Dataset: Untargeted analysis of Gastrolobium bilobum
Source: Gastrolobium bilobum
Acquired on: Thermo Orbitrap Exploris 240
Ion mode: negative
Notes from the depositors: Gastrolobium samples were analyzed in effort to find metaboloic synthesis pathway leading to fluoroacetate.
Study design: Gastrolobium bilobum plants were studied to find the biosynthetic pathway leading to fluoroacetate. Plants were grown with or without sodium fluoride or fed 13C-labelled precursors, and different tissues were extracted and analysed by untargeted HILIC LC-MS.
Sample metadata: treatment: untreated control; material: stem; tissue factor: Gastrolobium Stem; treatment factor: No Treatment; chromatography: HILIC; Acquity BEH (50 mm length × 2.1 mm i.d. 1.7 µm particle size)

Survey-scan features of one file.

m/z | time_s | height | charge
231.992 | 14 | 5.7e4 | -
167.035 | 14 | 5.3e4 | -
277.144 | 15 | 2.5e5 | -
167.002 | 15 | 2.2e5 | -
296.163 | 15 | 1.9e5 | -
205.051 | 15 | 1.4e5 | -
326.137 | 15 | 1.3e5 | -
167.837 | 15 | 1.2e5 | -
243.941 | 15 | 8.8e4 | -
235.098 | 15 | 8.0e4 | -
292.104 | 15 | 7.6e4 | -
220.055 | 15 | 5.8e4 | -
249.115 | 15 | 5.3e4 | -
331.249 | 15 | 5.2e4 | -
318.203 | 15 | 4.9e4 | -
119.947 | 15 | 4.7e4 | -
323.182 | 15 | 5.6e5 | 1
164.900 | 15 | 4.4e5 | -
272.187 | 15 | 2.3e5 | -
237.111 | 15 | 1.2e5 | -
253.108 | 15 | 1.1e5 | -
166.897 | 15 | 8.5e4 | -
347.135 | 15 | 5.1e5 | 1
267.012 | 15 | 3.8e5 | -
216.015 | 15 | 2.4e5 | -
300.922 | 15 | 2.0e5 | -
317.009 | 15 | 9.5e4 | -
262.068 | 15 | 8.2e4 | -
353.215 | 15 | 8.2e4 | -
385.260 | 15 | 5.6e4 | -
291.156 | 15 | 3.9e5 | -
224.803 | 15 | 3.2e5 | -
226.801 | 15 | 2.2e5 | -
316.739 | 15 | 2.0e5 | -
290.088 | 15 | 1.7e5 | -
359.038 | 15 | 1.3e5 | -
264.137 | 15 | 9.4e4 | -
335.183 | 15 | 5.7e4 | -
171.066 | 15 | 6.0e5 | 1
255.822 | 15 | 4.0e5 | -
241.106 | 15 | 2.1e5 | -
330.041 | 15 | 1.9e5 | -
273.043 | 15 | 1.8e5 | -
295.119 | 15 | 1.6e5 | -
345.192 | 15 | 1.4e5 | -
327.145 | 15 | 1.2e5 | -
318.737 | 15 | 1.1e5 | -
258.096 | 15 | 1.1e5 | -
141.019 | 15 | 1.1e5 | -
286.051 | 15 | 9.3e4 | -
410.162 | 15 | 8.3e4 | -
335.150 | 15 | 7.2e4 | -
213.040 | 15 | 7.0e4 | -
328.062 | 15 | 6.9e4 | -
145.087 | 15 | 6.2e4 | -
363.973 | 15 | 6.0e4 | -
195.811 | 15 | 5.2e5 | -
257.819 | 15 | 4.0e5 | -
199.805 | 15 | 3.2e5 | -
329.233 | 15 | 3.0e5 | -
273.171 | 15 | 2.2e5 | -
314.046 | 15 | 1.7e5 | -
259.816 | 15 | 1.4e5 | -
271.001 | 15 | 1.2e5 | -
226.145 | 15 | 1.1e5 | -
468.077 | 15 | 9.6e4 | -
201.802 | 15 | 9.0e4 | -
319.048 | 15 | 8.9e4 | -
261.892 | 15 | 8.7e4 | -
297.983 | 15 | 6.9e4 | -
357.228 | 15 | 6.7e4 | -
369.226 | 15 | 6.3e4 | -
224.827 | 15 | 5.8e4 | -
299.866 | 15 | 5.7e4 | -
406.208 | 15 | 3.2e5 | 1
293.140 | 15 | 2.2e5 | -
177.019 | 15 | 1.5e5 | -
272.999 | 15 | 1.4e5 | -
364.031 | 15 | 1.3e5 | -
234.109 | 15 | 1.0e5 | -
353.161 | 15 | 9.7e4 | -
168.963 | 15 | 9.1e4 | -
297.869 | 15 | 8.5e4 | -
199.061 | 15 | 8.0e4 | -
207.066 | 15 | 6.7e4 | -
381.192 | 15 | 5.4e4 | -
267.160 | 15 | 4.9e4 | -
329.197 | 16 | 4.6e5 | -
256.113 | 16 | 3.5e5 | -
277.141 | 16 | 2.6e5 | -
189.077 | 16 | 2.4e5 | -
431.228 | 16 | 1.6e5 | -
285.134 | 16 | 1.5e5 | -
239.129 | 16 | 1.3e5 | -
289.166 | 16 | 1.2e5 | -
313.035 | 16 | 8.8e4 | -
357.192 | 16 | 6.9e4 | -
417.212 | 16 | 6.8e4 | -
285.076 | 16 | 6.1e4 | -
287.023 | 16 | 5.1e5 | -
361.223 | 16 | 4.7e5 | 1
209.079 | 16 | 2.1e5 | -
270.020 | 16 | 2.0e5 | -
371.171 | 16 | 1.8e5 | -
275.150 | 16 | 1.5e5 | -
271.059 | 16 | 1.5e5 | -
279.160 | 16 | 1.5e5 | -
195.066 | 16 | 1.5e5 | -
315.052 | 16 | 1.2e5 | -
267.124 | 16 | 8.8e4 | -
385.187 | 16 | 5.6e4 | -
397.185 | 16 | 5.5e5 | -
225.113 | 16 | 5.1e5 | -
429.122 | 16 | 4.4e5 | -
325.129 | 16 | 4.2e5 | -
179.035 | 16 | 3.7e5 | -
272.075 | 16 | 3.4e5 | -
257.140 | 16 | 3.3e5 | -
276.993 | 16 | 2.5e5 | -
241.144 | 16 | 2.3e5 | -
277.184 | 16 | 2.3e5 | -
143.108 | 16 | 2.3e5 | -
223.074 | 16 | 2.1e5 | -
245.097 | 16 | 2.0e5 | -
304.013 | 16 | 1.9e5 | -
288.109 | 16 | 1.8e5 | -
315.181 | 16 | 1.8e5 | -
125.097 | 16 | 1.8e5 | -
273.134 | 16 | 1.3e5 | -
271.155 | 16 | 1.2e5 | -
288.049 | 16 | 1.1e5 | -
299.150 | 16 | 9.7e4 | -
143.035 | 16 | 7.6e4 | -
271.082 | 16 | 6.2e4 | -
427.234 | 16 | 5.9e4 | -
388.125 | 16 | 4.4e5 | -
200.020 | 16 | 4.3e5 | -
221.082 | 16 | 3.5e5 | -
235.997 | 16 | 3.1e5 | -
213.113 | 16 | 2.7e5 | -
243.124 | 16 | 2.6e5 | -
200.129 | 16 | 2.4e5 | -
227.129 | 16 | 2.3e5 | -
351.087 | 16 | 2.1e5 | -
165.019 | 16 | 2.0e5 | -
291.200 | 16 | 1.6e5 | -
383.170 | 16 | 1.3e5 | -
213.077 | 16 | 1.0e5 | -
316.908 | 16 | 9.9e4 | -
257.103 | 16 | 9.1e4 | -
283.155 | 16 | 8.5e4 | -
259.119 | 16 | 7.0e4 | -
99.009 | 16 | 6.9e4 | -
443.233 | 16 | 5.3e5 | -
438.177 | 16 | 4.9e5 | 1
137.024 | 16 | 4.5e5 | -
211.134 | 16 | 4.4e5 | -
314.013 | 16 | 3.4e5 | -
429.218 | 16 | 2.7e5 | -
374.109 | 16 | 2.5e5 | -
129.092 | 16 | 2.4e5 | -
199.098 | 16 | 2.3e5 | -
261.134 | 16 | 1.8e5 | -
229.108 | 16 | 1.2e5 | -
117.019 | 16 | 1.2e5 | -
195.030 | 16 | 1.1e5 | -
438.232 | 16 | 1.1e5 | -
169.014 | 16 | 9.8e4 | -
283.082 | 16 | 9.6e4 | -
271.119 | 16 | 7.8e4 | -
241.071 | 16 | 6.9e4 | -
245.139 | 16 | 6.7e4 | -
338.157 | 16 | 3.8e5 | -
369.121 | 16 | 3.6e5 | -
269.131 | 16 | 2.5e5 | -
196.061 | 16 | 1.6e5 | -
321.167 | 16 | 1.4e5 | -
145.087 | 16 | 1.4e5 | -
293.103 | 16 | 1.1e5 | -
320.099 | 16 | 8.8e4 | -
207.051 | 17 | 1.4e5 | -
319.028 | 17 | 5.9e5 | -
236.005 | 17 | 4.1e5 | -
279.011 | 17 | 3.0e5 | -
241.012 | 17 | 2.5e5 | -
339.021 | 17 | 2.0e5 | -
219.015 | 17 | 1.9e5 | -
261.078 | 17 | 1.3e5 | -
157.872 | 17 | 1.2e5 | -
102.949 | 17 | 1.1e5 | -
213.916 | 17 | 1.0e5 | -
161.885 | 17 | 7.7e4 | -
356.011 | 17 | 6.0e4 | -
192.841 | 17 | 4.7e4 | -
136.863 | 17 | 5.2e5 | -
340.118 | 17 | 3.9e5 | -
245.895 | 17 | 3.2e5 | -
239.904 | 17 | 3.1e5 | -
240.902 | 17 | 2.5e5 | -
168.887 | 17 | 2.3e5 | -
278.068 | 17 | 2.2e5 | -
263.136 | 17 | 1.8e5 | -
195.906 | 17 | 1.6e5 | -
189.932 | 17 | 1.4e5 | -
188.895 | 17 | 1.2e5 | -
369.025 | 17 | 1.1e5 | -
159.887 | 17 | 1.1e5 | -
138.860 | 17 | 1.0e5 | -
199.007 | 17 | 1.0e5 | -
345.982 | 17 | 8.5e4 | -
242.899 | 17 | 8.4e4 | -
210.884 | 17 | 8.0e4 | -
170.884 | 17 | 8.0e4 | -
294.043 | 17 | 7.9e4 | -
292.896 | 17 | 7.6e4 | -
122.894 | 17 | 7.4e4 | -
435.188 | 17 | 5.9e4 | -
178.815 | 17 | 5.1e4 | -
161.876 | 17 | 4.5e4 | -
212.885 | 17 | 4.4e5 | -
224.909 | 17 | 3.6e5 | -
155.874 | 17 | 2.0e5 | -
265.877 | 17 | 1.2e5 | -
210.867 | 17 | 9.8e4 | -
386.841 | 17 | 9.5e4 | -
199.887 | 17 | 9.5e4 | -
362.875 | 17 | 5.9e4 | -
172.868 | 17 | 5.5e4 | -
314.139 | 17 | 5.1e4 | -
185.866 | 17 | 3.8e5 | -
326.073 | 17 | 3.0e5 | -
197.890 | 17 | 2.6e5 | -
141.868 | 17 | 2.3e5 | -
143.865 | 17 | 1.4e5 | -
377.070 | 17 | 1.2e5 | -
336.859 | 17 | 9.0e4 | -
275.906 | 17 | 8.0e4 | -
227.059 | 17 | 7.7e4 | -
159.879 | 17 | 7.3e4 | -
366.857 | 17 | 7.1e4 | -
146.923 | 17 | 6.3e4 | -
277.052 | 17 | 5.9e4 | -
407.008 | 17 | 5.9e4 | -
340.837 | 17 | 5.4e4 | -
164.836 | 17 | 3.3e5 | -
213.883 | 17 | 1.3e5 | -
145.950 | 17 | 6.3e4 | -
226.909 | 17 | 5.0e4 | -
167.932 | 17 | 2.9e5 | -
84.951 | 17 | 2.2e5 | -
129.019 | 17 | 1.7e5 | -
188.933 | 17 | 1.2e5 | -
339.838 | 17 | 1.0e5 | -
170.871 | 17 | 1.0e5 | -
349.867 | 17 | 6.6e4 | -
169.929 | 17 | 6.3e4 | -
68.014 | 17 | 5.1e4 | -
288.157 | 18 | 1.7e5 | -
180.900 | 18 | 1.3e5 | -
129.976 | 18 | 6.8e4 | -
158.847 | 18 | 6.7e4 | -
271.166 | 18 | 1.1e5 | -
209.919 | 18 | 5.1e4 | -
163.929 | 18 | 4.9e4 | -
100.934 | 18 | 4.0e5 | -
175.981 | 18 | 1.0e5 | -
329.124 | 18 | 4.7e4 | -
71.014 | 18 | 2.1e5 | -
258.916 | 18 | 1.7e5 | -
165.023 | 18 | 8.8e4 | -
199.981 | 18 | 1.4e5 | -
237.077 | 18 | 6.8e4 | -
280.031 | 18 | 4.9e4 | -
455.138 | 18 | 5.2e4 | -
180.973 | 19 | 4.6e4 | -
171.947 | 19 | 8.1e4 | -
256.041 | 19 | 5.9e4 | -
223.909 | 19 | 5.5e4 | -
197.963 | 19 | 1.9e5 | -
247.960 | 19 | 7.0e4 | -
134.895 | 19 | 1.5e5 | -
403.065 | 19 | 8.4e4 | -
99.926 | 19 | 8.9e4 | -
118.924 | 19 | 8.7e4 | -
301.090 | 19 | 6.2e4 | -
226.979 | 19 | 4.8e4 | -
287.023 | 19 | 1.1e5 | -
287.038 | 19 | 6.2e4 | -
219.051 | 20 | 2.5e5 | -
213.880 | 20 | 1.4e5 | -
254.052 | 20 | 1.0e5 | -
185.082 | 20 | 8.9e4 | -
250.093 | 20 | 7.3e4 | -
355.158 | 20 | 7.0e4 | -
326.052 | 20 | 5.9e4 | -
390.870 | 20 | 5.8e4 | -
213.015 | 20 | 4.9e4 | -
93.008 | 20 | 4.5e5 | -
173.926 | 20 | 4.1e5 | -
194.906 | 20 | 2.3e5 | -
209.022 | 20 | 2.2e5 | -
129.936 | 20 | 2.0e5 | -
233.929 | 20 | 2.0e5 | -
236.041 | 20 | 2.0e5 | -
237.062 | 20 | 8.6e4 | -
188.942 | 20 | 8.1e4 | -
211.019 | 20 | 7.4e4 | -
185.947 | 20 | 5.4e4 | -
194.924 | 20 | 5.3e4 | -
373.033 | 20 | 5.1e4 | -
335.077 | 20 | 6.0e5 | 1
157.051 | 20 | 5.1e5 | 1
229.937 | 20 | 3.8e5 | -
116.929 | 20 | 2.5e5 | -
171.012 | 20 | 2.4e5 | -
101.934 | 20 | 1.8e5 | -
227.033 | 20 | 1.3e5 | -
273.891 | 20 | 1.1e5 | -
350.052 | 20 | 1.1e5 | -
191.056 | 20 | 1.0e5 | -
98.939 | 20 | 9.6e4 | -
236.953 | 20 | 8.6e4 | -
335.891 | 20 | 7.4e4 | -
265.148 | 20 | 6.8e4 | -
63.993 | 20 | 6.5e4 | -
115.076 | 20 | 6.0e4 | -
343.213 | 20 | 5.7e4 | -
269.140 | 20 | 5.6e4 | -
371.994 | 20 | 5.2e4 | -
102.932 | 20 | 4.8e4 | -
315.833 | 20 | 4.7e4 | -
274.890 | 20 | 4.6e4 | -
102.957 | 20 | 4.5e4 | -
62.985 | 20 | 4.5e4 | -
89.024 | 20 | 3.2e5 | -
325.048 | 20 | 3.1e5 | -
145.924 | 20 | 1.8e5 | -
325.184 | 20 | 1.7e5 | 1
299.090 | 20 | 1.1e5 | -
115.921 | 20 | 1.1e5 | -
327.045 | 20 | 1.0e5 | -
293.176 | 20 | 9.9e4 | -
201.077 | 20 | 8.1e4 | -
339.200 | 20 | 7.6e4 | -
447.093 | 20 | 7.3e4 | -
388.997 | 20 | 6.2e4 | -
177.903 | 20 | 6.1e4 | -
383.189 | 20 | 5.0e4 | -
118.993 | 20 | 3.2e5 | -
326.109 | 20 | 2.1e5 | -
309.119 | 20 | 1.4e5 | -
357.059 | 20 | 1.2e5 | -
142.929 | 20 | 8.2e4 | -
326.903 | 20 | 6.6e4 | -
215.877 | 20 | 6.0e4 | -
170.833 | 20 | 4.9e4 | -
244.044 | 20 | 7.3e4 | -
101.941 | 20 | 6.4e4 | -
57.976 | 20 | 6.2e4 | -
285.909 | 20 | 4.9e4 | -
157.931 | 20 | 4.6e4 | -
164.035 | 20 | 9.3e4 | -
258.991 | 20 | 8.1e4 | -
249.942 | 20 | 6.2e4 | -
181.014 | 21 | 1.5e5 | -
117.056 | 21 | 1.0e5 | -
315.051 | 21 | 7.9e4 | -
363.973 | 21 | 5.2e4 | -
311.169 | 21 | 2.2e5 | 1
197.963 | 21 | 1.9e5 | -
415.198 | 21 | 1.9e5 | -
137.036 | 21 | 1.3e5 | -
405.168 | 21 | 5.5e4 | -
268.031 | 21 | 5.2e4 | -
97.066 | 21 | 1.3e5 | -
213.994 | 21 | 1.1e5 | -
314.013 | 21 | 4.6e4 | -
299.919 | 22 | 1.0e5 | -
362.073 | 22 | 8.8e4 | -
101.024 | 22 | 7.3e4 | -
432.187 | 22 | 3.0e5 | -
131.071 | 22 | 1.9e5 | -
241.989 | 22 | 7.7e4 | -
196.910 | 22 | 7.2e4 | -
297.153 | 22 | 1.3e5 | -
231.943 | 22 | 6.0e4 | -
483.185 | 22 | 4.5e4 | -
71.014 | 22 | 1.2e5 | -
228.994 | 22 | 4.5e5 | -
433.191 | 22 | 6.1e4 | -
247.960 | 22 | 6.4e4 | -
485.201 | 22 | 6.2e4 | -
401.241 | 22 | 2.5e5 | 1
143.035 | 22 | 6.9e4 | -
417.213 | 23 | 2.5e5 | 1
71.014 | 23 | 2.4e5 | -
68.996 | 23 | 1.1e5 | -
101.061 | 23 | 8.9e4 | -
434.203 | 23 | 3.5e5 | 1
448.182 | 23 | 1.2e5 | 1
